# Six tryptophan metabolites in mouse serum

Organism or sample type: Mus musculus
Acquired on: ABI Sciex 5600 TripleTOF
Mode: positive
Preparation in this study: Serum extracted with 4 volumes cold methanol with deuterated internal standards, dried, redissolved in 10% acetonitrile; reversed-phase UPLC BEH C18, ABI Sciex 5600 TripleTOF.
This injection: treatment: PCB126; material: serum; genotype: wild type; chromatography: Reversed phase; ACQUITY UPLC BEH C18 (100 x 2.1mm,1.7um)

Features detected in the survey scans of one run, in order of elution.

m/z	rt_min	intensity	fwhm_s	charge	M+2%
824.5431	18.18	1.0e3	40	-	-
746.4856	18.18	7.1e2	48	-	-
370.7571	18.18	6.2e2	24	-	-
795.5650	18.22	1.7e3	29	-	-
847.5481	18.22	1.4e3	40	-	-
768.5893	18.22	1.2e3	52	-	-
931.5718	18.22	5.5e2	36	-	-
325.2113	18.26	2.0e3	12	-	-
654.3299	18.26	2.0e3	10	1	-
775.5667	18.26	1.7e3	19	-	-
776.5709	18.26	1.5e3	40	1	-
379.2432	18.26	1.3e3	38	-	-
776.5222	18.26	1.3e3	19	-	-
334.1651	18.26	1.1e3	12	-	-
736.5335	18.26	9.7e2	19	-	-
169.1224	18.26	8.5e2	12	-	-
876.5951	18.26	8.5e2	76	-	-
436.2577	18.26	8.1e2	36	-	-
752.5619	18.26	8.0e2	45	-	-
266.1721	18.26	4.8e2	19	-	-
838.5623	18.30	2.1e3	24	1	-
824.5763	18.30	2.1e3	40	-	-
823.6056	18.30	2.0e3	14	-	-
335.2184	18.30	1.9e3	10	-	-
225.1847	18.30	1.9e3	10	-	-
197.1529	18.30	1.8e3	10	-	-
458.2250	18.30	1.8e3	12	-	-
820.5371	18.30	1.8e3	21	-	-
185.1530	18.30	1.7e3	10	-	-
319.2242	18.30	1.7e3	10	-	-
193.1575	18.30	1.6e3	12	-	-
727.5729	18.30	1.5e3	43	1	-
898.5817	18.30	1.5e3	36	-	-
183.1377	18.30	1.4e3	10	-	-
820.5898	18.30	1.4e3	71	1	-
199.1686	18.30	1.3e3	10	-	-
207.1736	18.30	1.3e3	12	-	-
804.0503	18.30	1.2e3	29	-	-
752.5207	18.30	1.2e3	17	-	-
322.2742	18.30	1.2e3	10	-	-
352.1707	18.30	1.2e3	17	-	-
871.5556	18.30	1.1e3	55	-	-
743.5756	18.30	1.0e3	55	-	-
370.2571	18.30	1.0e3	29	-	-
784.4924	18.30	9.5e2	17	-	-
789.5355	18.30	9.4e2	14	-	-
801.9988	18.30	7.6e2	26	-	-
842.5064	18.30	6.4e2	24	-	-
518.3249	18.30	5.9e2	19	-	-
722.5099	18.33	1.8e3	83	-	-
731.6060	18.33	1.5e3	14	-	-
827.5942	18.33	1.5e3	14	-	-
469.3644	18.33	1.4e3	55	-	-
735.5649	18.33	1.4e3	24	-	-
866.5196	18.33	1.3e3	24	-	-
932.5864	18.33	1.3e3	17	-	-
344.2440	18.33	1.2e3	12	-	-
908.5843	18.33	1.1e3	48	-	-
889.5337	18.33	1.1e3	31	-	-
362.2684	18.33	9.4e2	26	-	-
583.3252	18.33	9.3e2	21	-	-
823.4662	18.33	9.1e2	24	-	-
447.3849	18.33	9.0e2	45	-	-
851.5918	18.33	8.7e2	17	-	-
125.1317	18.33	8.6e2	10	-	-
874.4747	18.33	7.3e2	26	-	-
387.1840	18.37	1.8e3	12	-	-
628.4333	18.37	1.7e3	17	-	-
797.5463	18.37	1.6e3	55	-	-
802.0442	18.37	1.6e3	62	-	-
787.5134	18.37	1.4e3	14	-	-
766.5739	18.37	1.3e3	29	-	-
770.5249	18.37	1.0e3	21	-	-
857.5849	18.37	9.3e2	17	-	-
371.3633	18.37	8.9e2	14	-	-
470.3699	18.37	8.5e2	67	-	-
584.3337	18.37	7.6e2	24	-	-
777.5257	18.37	7.5e2	31	-	-
810.5264	18.41	1.7e3	52	-	-
351.2827	18.41	1.4e3	31	2	-
806.0623	18.41	1.4e3	19	-	-
739.5443	18.41	1.1e3	19	-	-
331.2095	18.41	1.0e3	64	-	-
801.0312	18.41	9.4e2	59	-	-
379.7464	18.41	7.2e2	33	-	-
443.3410	18.41	5.6e2	14	-	-
810.5307	18.45	2.2e3	59	2	-
380.2419	18.45	1.5e3	14	-	-
522.3551	18.45	9.5e2	33	-	-
431.7471	18.45	8.3e2	33	-	-
184.0731	18.45	7.9e2	48	-	-
496.4210	18.49	1.9e3	31	1	-
501.3758	18.49	1.5e3	31	-	-
417.2413	18.49	1.0e3	81	-	-
739.5042	18.49	9.7e2	33	-	-
786.5024	18.53	1.0e3	24	-	-
875.5840	18.53	7.5e2	36	-	-
762.5082	18.57	1.8e3	57	1	-
419.2493	18.57	1.2e3	67	-	-
880.5577	18.57	1.0e3	14	-	-
894.5386	18.57	1.0e3	33	-	-
408.3687	18.57	1.0e3	26	-	-
85.9401	18.57	3.9e2	17	-	-
678.4738	18.61	1.9e3	17	1	-
479.3307	18.61	1.8e3	33	-	-
905.4774	18.61	1.7e3	38	-	-
817.5543	18.61	1.7e3	43	-	-
884.4972	18.61	1.6e3	21	-	-
385.3466	18.61	9.8e2	50	-	-
869.5347	18.61	9.2e2	78	-	-
908.5983	18.61	8.3e2	19	-	-
309.2274	18.61	6.6e2	74	-	-
650.4395	18.61	5.3e2	14	-	-
420.2498	18.65	2.0e3	38	2	-
678.4663	18.65	1.4e3	17	-	-
793.0541	18.65	1.3e3	36	-	-
418.2469	18.65	9.6e2	119	-	-
700.4552	18.65	8.6e2	17	-	-
340.3580	18.65	5.3e2	17	-	-
226.1792	18.65	4.0e2	17	-	-
789.5488	18.69	1.9e3	64	-	-
824.5717	18.69	1.8e3	50	-	-
788.5586	18.69	1.4e3	38	-	-
802.5926	18.69	1.2e3	40	-	-
381.3520	18.69	1.0e3	57	-	-
502.3308	18.69	9.6e2	38	-	-
880.4820	18.69	7.5e2	12	-	-
398.7584	18.69	7.0e2	10	-	-
108.0798	18.69	6.2e2	50	-	-
397.7531	18.69	5.9e2	48	-	-
649.5129	18.69	4.5e2	14	-	-
295.6786	18.73	1.3e3	10	-	-
363.1635	18.73	1.2e3	33	-	-
421.2473	18.73	8.5e2	45	-	-
412.2658	18.73	5.3e2	21	-	-
361.1672	18.77	1.7e3	43	-	-
739.5129	18.77	1.3e3	21	-	-
864.5152	18.77	1.3e3	74	-	-
555.2906	18.77	9.6e2	38	-	-
389.2499	18.77	7.9e2	19	-	-
271.1516	18.77	6.7e2	17	-	-
811.0256	18.81	1.6e3	14	2	-
820.5895	18.81	1.4e3	24	-	-
781.0704	18.81	1.3e3	24	-	-
731.5404	18.81	1.3e3	45	-	-
413.3236	18.81	1.2e3	29	-	-
907.5684	18.81	1.0e3	29	-	-
851.5914	18.81	9.4e2	26	-	-
856.5570	18.81	9.3e2	29	-	-
504.3229	18.81	8.7e2	31	-	-
369.3005	18.81	8.7e2	40	-	-
730.4653	18.81	6.5e2	17	-	-
806.0504	18.85	1.2e3	19	-	-
930.5677	18.85	1.0e3	33	-	-
892.5922	18.85	9.0e2	105	-	-
817.0533	18.85	9.0e2	19	-	-
732.6078	18.85	8.6e2	33	-	-
782.0874	18.85	3.9e2	21	-	-
862.5108	18.89	2.0e3	64	1	-
825.5785	18.89	1.8e3	29	-	-
746.5612	18.89	1.6e3	38	-	-
836.5334	18.89	1.3e3	12	-	-
864.5634	18.89	7.8e2	36	-	-
423.2625	18.89	7.8e2	38	-	-
283.2636	18.89	7.3e2	24	-	-
387.2340	18.89	7.0e2	26	-	-
435.2601	18.89	6.0e2	14	-	-
850.5798	18.93	2.0e3	26	-	-
904.4766	18.93	1.9e3	55	-	-
794.0591	18.93	1.8e3	40	-	-
826.5924	18.93	1.2e3	62	-	-
767.5353	18.93	9.9e2	36	-	-
834.5380	18.93	8.1e2	12	-	-
803.0428	18.93	6.4e2	12	-	-
873.5443	18.97	2.0e3	17	-	-
823.5504	18.97	1.7e3	14	-	-
445.3673	18.97	1.7e3	40	-	-
844.5349	18.97	1.5e3	7	-	-
866.5176	18.97	1.4e3	26	1	-
894.5994	18.97	1.3e3	24	-	-
743.5779	18.97	9.8e2	17	-	-
397.1829	18.97	9.8e2	26	-	-
421.7546	18.97	9.7e2	38	-	-
906.4800	18.97	9.6e2	45	-	-
860.5055	18.97	7.1e2	21	-	-
60.0440	18.97	6.4e2	62	-	-
327.2168	18.97	5.1e2	14	-	-
801.5445	19.01	2.1e3	24	-	-
795.5697	19.01	2.0e3	19	-	-
815.5635	19.01	1.6e3	29	-	-
690.4670	19.01	1.3e3	43	-	-
399.2555	19.01	1.2e3	14	-	-
781.0868	19.01	1.1e3	50	-	-
398.7627	19.01	8.8e2	21	-	-
594.3683	19.01	8.0e2	14	-	-
740.5629	19.01	7.8e2	19	-	-
650.4035	19.01	6.9e2	19	-	-
266.1721	19.01	4.7e2	17	-	-
441.2532	19.05	1.6e3	10	-	-
605.3104	19.05	1.5e3	24	-	-
